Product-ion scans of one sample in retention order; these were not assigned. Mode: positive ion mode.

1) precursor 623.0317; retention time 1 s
strong (>30%): 477.990 540.006 558.016 623.032
medium (5-30%): 289.944 331.954 351.959 393.971 413.977 415.973 455.988 457.982 475.994 541.009
weak (<5%): 269.938 287.948 290.927 353.957 395.967

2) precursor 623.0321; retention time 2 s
strong (>30%): 477.989 540.006 558.016 623.031
medium (5-30%): 289.943 331.954 351.959 393.969 413.976 415.972 455.987 457.983 475.994 541.009
weak (<5%): 269.935 287.947 290.928 353.955 395.966 478.988 559.020

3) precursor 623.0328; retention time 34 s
strong (>30%): 477.989 540.006 558.016 623.032
medium (5-30%): 289.943 331.953 351.960 393.970 413.977 415.974 455.987 457.983 475.993 541.008
weak (<5%): 287.947 290.926 291.939 333.949 353.956 373.964 478.988 559.018

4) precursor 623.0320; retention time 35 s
strong (>30%): 477.990 540.007 558.017 623.032
medium (5-30%): 289.944 331.954 351.960 353.957 393.971 413.977 415.973 455.987 457.985 475.995 541.010
weak (<5%): 269.938 287.948 290.930 291.939 333.949 478.987 559.022

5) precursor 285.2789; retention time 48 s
strong (>30%): 110.072 156.077 211.117 235.119
medium (5-30%): 95.064 98.058 113.095 116.087 121.105 125.074 126.092 127.090 129.100 152.069 155.095 157.078 162.106 166.058 167.132 176.117 185.101 191.129 192.104 192.127 204.130 207.124 212.124 217.109 228.148 229.149 236.120 237.104 249.149 252.149 253.127 266.161

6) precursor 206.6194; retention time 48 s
strong (>30%): 110.071
medium (5-30%): 111.075 130.049 175.097 175.121 176.120
weak (<5%): 104.067 111.044 112.087 122.069 127.085 129.102 130.087 131.049 132.084 135.092 136.088 138.064 147.078 151.085 153.102 155.087 156.078 157.099 159.092 163.089 174.100 176.080 179.106 181.952 193.075 194.099

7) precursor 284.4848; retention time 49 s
strong (>30%): 110.071 156.076 211.119 228.144 235.118
medium (5-30%): 111.075 112.088 129.102 138.067 152.070 157.080 162.103 166.060 169.100 185.104 186.123 207.124 212.122 212.147 217.110 229.143 236.120 249.142 253.129
weak (<5%): 115.090 143.081 157.109 168.115 174.104 189.115 190.098 191.129 194.094 231.127 232.120 266.172

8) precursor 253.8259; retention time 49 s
strong (>30%): 110.072 156.077
medium (5-30%): 111.091 129.100 157.079 176.115 183.149 221.138 231.126 235.119 249.136 250.138
weak (<5%): 111.069 122.072 128.070 130.049 130.088 138.068 141.098 147.114 151.086 166.060 167.091 167.120 183.080 184.106 186.132 195.095 203.125 203.938 207.122 214.116 221.098 232.124 238.164 249.100

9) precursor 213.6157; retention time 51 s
strong (>30%): 110.071 156.076
medium (5-30%): 111.075 162.103 185.103 207.122 211.121
weak (<5%): 95.061 98.062 112.088 114.067 115.089 116.068 121.037 122.070 125.071 125.989 129.103 136.087 138.072 152.068 155.082 157.081 157.108 166.063 167.092 169.110 175.117 176.123 178.062 190.096 191.094 192.136 194.098 195.118

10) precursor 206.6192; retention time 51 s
strong (>30%): 110.071
medium (5-30%): 95.064 111.073 129.103 130.089 131.054 156.075 175.120 176.119
weak (<5%): 102.055 112.091 114.052 116.068 120.043 122.067 123.097 124.064 132.006 147.046 148.116 149.007 149.059 149.089 163.108 165.077 170.046 177.127 182.990 184.058 186.096 188.079 188.112 192.002 197.116 198.105 201.094

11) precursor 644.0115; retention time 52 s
strong (>30%): 177.061 191.077 644.012
medium (5-30%): 192.080 200.039 207.051 226.952 313.035 327.050 345.150 359.163 362.925 413.133
weak (<5%): 158.968 242.925 245.049 248.093 259.061 307.018 314.037 319.135 328.136 331.129 333.126 343.026 346.150 373.041 381.027 391.111 399.122 416.179 421.105 427.141 497.174 513.245

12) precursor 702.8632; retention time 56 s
strong (>30%): 226.951
medium (5-30%): 158.964 191.078 362.927
weak (<5%): 177.062 200.041 227.956 242.926 294.939 327.053 430.915

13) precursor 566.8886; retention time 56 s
strong (>30%): 158.965 226.951
medium (5-30%): 177.061 191.077 430.199
weak (<5%): 159.966 200.042 227.956 362.925

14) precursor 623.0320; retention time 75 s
strong (>30%): 477.989 540.005 623.030
medium (5-30%): 171.076 270.143 289.945 331.954 350.119 351.961 393.970 413.976 415.973 435.191 455.986 457.981 475.994 541.006 558.015
weak (<5%): 127.087 155.082 187.107 235.093 242.147 244.128 256.095 269.937 287.949 314.097 332.107 373.966 395.966 436.194 478.983 511.253 559.015

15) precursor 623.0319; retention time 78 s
strong (>30%): 477.990 540.007 558.018 623.033
medium (5-30%): 289.945 331.954 351.960 393.970 413.977 415.972 455.988 457.985 475.994 541.009
weak (<5%): 269.938 287.950 353.956 395.965 478.987

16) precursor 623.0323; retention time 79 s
strong (>30%): 477.990 540.007 558.018 623.032
medium (5-30%): 289.944 331.954 351.960 393.971 413.976 415.973 455.988 457.985 475.995 541.009
weak (<5%): 269.935 287.947 290.927 291.938 311.948 329.959 333.949 353.957 373.964 395.966 478.985

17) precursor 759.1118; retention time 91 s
strong (>30%): 121.065 622.031
medium (5-30%): 122.067 138.091 623.033
weak (<5%): 136.063 226.150 541.009 624.038 644.012

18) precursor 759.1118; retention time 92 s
strong (>30%): 121.065 622.028
medium (5-30%): 138.093 623.032
weak (<5%): 122.067 140.031 477.994 540.005 624.030 644.005

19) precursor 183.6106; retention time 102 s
strong (>30%): 110.072
medium (5-30%): 111.075 119.051 136.075 156.077
weak (<5%): 114.057 116.071 123.045 162.101

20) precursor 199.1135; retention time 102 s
strong (>30%): 110.072
medium (5-30%): 111.076 156.077 166.064 178.132 181.108 197.092
weak (<5%): 98.063 120.081 141.066 146.961 153.955 169.133 190.132 197.129

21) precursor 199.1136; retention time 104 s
strong (>30%): 110.071
medium (5-30%): 111.075 120.080 156.078 178.136 181.107 197.129
weak (<5%): 112.089 124.114 136.953 141.067 143.121 146.960 166.059 169.133 170.136 190.133 197.090

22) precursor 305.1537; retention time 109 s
strong (>30%): 227.114 244.140
medium (5-30%): 129.102 136.075 138.067 173.128 185.094 201.126 203.103 209.102 228.116 245.144
weak (<5%): 110.072 115.089 130.050 137.077 139.097 143.085 143.119 192.076 195.111 202.120 214.127 216.145 226.127 275.149

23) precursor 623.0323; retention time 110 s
strong (>30%): 477.988 540.006 558.015 623.031
medium (5-30%): 289.943 331.953 351.960 393.969 413.976 415.971 455.986 457.983 475.992 478.989 541.008
weak (<5%): 125.990 269.935 287.947 290.928 291.938 329.958 353.956 373.963 559.019

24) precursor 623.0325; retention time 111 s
strong (>30%): 477.990 540.005 558.016 623.031
medium (5-30%): 287.948 289.945 331.953 351.959 353.955 393.971 413.977 415.973 455.987 457.985 475.993 541.009
weak (<5%): 290.927 291.938 329.959 333.949 373.966 395.966 478.988 559.020

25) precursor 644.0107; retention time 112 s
strong (>30%): 127.086 155.080 268.140 299.136 390.164 456.225 487.217 488.213 644.013
medium (5-30%): 171.081 171.114 175.114 176.120 183.115 201.092 244.131 244.172 258.111 269.138 277.150 286.143 287.149 314.108 332.134 343.170 373.177 413.231 438.206 439.189 457.233 469.212 473.251 511.271 544.236 626.330 641.315

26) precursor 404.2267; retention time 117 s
strong (>30%): 147.075 231.126 244.130 266.158
medium (5-30%): 110.073 127.087 129.105 130.052 143.116 148.064 155.088 156.082 173.121 181.137 185.094 186.088 203.114 226.122 227.103 245.130 246.140 248.112 249.136 251.145 253.166 266.124 269.153 271.177 288.107 299.170 307.132 323.145 334.226 351.145 394.219 402.260

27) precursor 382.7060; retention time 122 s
strong (>30%): 156.078 185.102 187.107 251.150 254.159
medium (5-30%): 110.073 113.073 115.086 127.086 129.104 136.073 155.082 164.078 169.132 173.123 175.119 187.144 188.109 194.124 220.108 227.115 228.142 240.134 263.103 266.162 272.159 279.142 287.693 293.169 294.156 306.162 311.173 317.174 339.174 357.180 381.204

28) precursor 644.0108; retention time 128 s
strong (>30%): 644.011
medium (5-30%): 127.088 155.078 157.104 158.092 171.078 175.119 187.106 203.102 227.100 231.122 238.119 244.127 244.166 281.125 284.128 300.119 317.142 330.115 355.195 373.173 374.170 399.202 441.226 457.199 458.213 486.227 487.225 488.202 543.235 580.300 581.308 581.380 628.369 629.286 642.320

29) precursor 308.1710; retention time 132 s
strong (>30%): 155.081 195.113
medium (5-30%): 125.072 167.118 196.116 308.172
weak (<5%): 98.060 110.075 127.085 129.101 136.074 156.083 157.107 166.095 168.120 181.107 193.000

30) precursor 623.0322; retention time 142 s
strong (>30%): 477.989 540.006 623.031
medium (5-30%): 289.944 331.953 351.959 393.970 413.975 415.972 455.987 457.983 475.992 478.985 541.009 558.015
weak (<5%): 290.927 329.958 353.954 373.968 391.976 395.965 559.017

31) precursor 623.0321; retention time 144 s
strong (>30%): 477.989 540.006 558.018 623.032
medium (5-30%): 289.942 331.954 351.961 353.956 393.971 413.977 415.973 455.988 457.984 475.993 478.992 541.008
weak (<5%): 269.937 291.940 309.951 311.948 329.960 559.019

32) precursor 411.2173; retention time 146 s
strong (>30%): 187.108
medium (5-30%): 127.086 155.080 188.109 219.138 228.134 244.130 268.130 294.157 311.183 340.208 368.207 380.206 380.229
weak (<5%): 115.086 136.078 143.081 151.096 167.088 168.082 171.075 185.101 197.129 211.143 216.122 232.139 233.132 283.188 291.169 295.184 351.178 352.207 357.175 363.175 365.193 375.166

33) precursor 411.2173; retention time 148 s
strong (>30%): 187.108
medium (5-30%): 127.088 129.102 136.076 139.087 155.081 188.111 219.141 228.134 233.137 244.130 246.138 285.161 294.155 311.183 312.182 325.155 340.207 357.172 368.205 369.211 411.216
weak (<5%): 128.088 167.083 199.114 245.132 327.142 351.186 352.162 352.202 359.153 363.180 364.177 366.687 380.197 403.209

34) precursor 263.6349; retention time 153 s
strong (>30%): 110.072 227.115
medium (5-30%): 143.119 156.077 166.059 181.107 209.103 223.155 228.117 244.166
weak (<5%): 102.056 111.075 120.082 138.065 140.078 141.064 157.136 169.062 178.132 190.134 210.119 234.132 245.139 251.153 252.152

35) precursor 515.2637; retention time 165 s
strong (>30%): 244.165 270.107 417.158
medium (5-30%): 110.074 111.070 115.088 129.102 136.075 141.065 147.115 148.062 155.087 185.089 187.110 224.102 226.115 226.150 239.050 240.115 242.151 244.129 245.164 248.155 252.097 256.126 259.089 266.160 271.110 277.097 368.211 369.188 379.683 395.211 433.180 478.244 488.282

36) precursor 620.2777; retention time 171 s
strong (>30%): 477.989 540.006 558.016
medium (5-30%): 331.954 351.961 393.970 413.976 415.974 455.988 457.986 475.993 541.010
weak (<5%): 125.990 204.972 241.080 245.936 259.092 269.938 287.946 289.946 290.926 291.939 309.952 311.946 329.958 349.963 352.944 353.956 373.967 395.966 416.957 478.987 494.003 495.998 559.016 602.026

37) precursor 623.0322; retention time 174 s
strong (>30%): 477.990 540.006 558.017 623.032
medium (5-30%): 289.943 331.954 351.961 393.971 413.977 415.973 455.988 457.982 475.994 541.007
weak (<5%): 287.949 291.939 311.946 478.990 559.017

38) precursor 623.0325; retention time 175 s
strong (>30%): 477.989 540.006 558.015 623.031
medium (5-30%): 289.943 331.953 351.961 353.954 393.970 413.976 415.973 455.988 457.982 475.994 541.009
weak (<5%): 269.937 287.947 290.928 333.949 395.969 478.987 559.018

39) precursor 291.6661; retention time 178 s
strong (>30%): 129.103 136.074 215.140 240.132 247.109
medium (5-30%): 107.051 115.089 129.065 137.078 138.127 143.123 147.114 155.083 169.058 169.133 171.151 173.098 181.133 195.076 195.120 202.087 209.123 212.103 212.136 216.142 222.122 223.067 223.120 224.128 227.112 233.125 239.152 241.140 244.169 254.149 275.104

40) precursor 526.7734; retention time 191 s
strong (>30%): 203.101 341.217
medium (5-30%): 110.070 116.067 147.075 178.137 187.074 188.109 204.107 223.158 224.158 226.121 227.109 240.134 242.151 244.131 251.151 252.154 254.146 258.149 270.192 283.104 298.134 301.146 302.164 315.166 323.171 342.222 361.199 379.207 411.742 430.225 484.199 501.229 508.298 526.778

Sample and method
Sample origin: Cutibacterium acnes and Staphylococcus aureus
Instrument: maXis
Run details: treatment: coculture; medium: BHI with XAD16; extract: methanol-water (4:1); strain: KPA171202 and JE2; material: culture XAD16 extract; method: C18 reversed phase, maXis Q-TOF, ESI positive; setting: anaerobic
Title: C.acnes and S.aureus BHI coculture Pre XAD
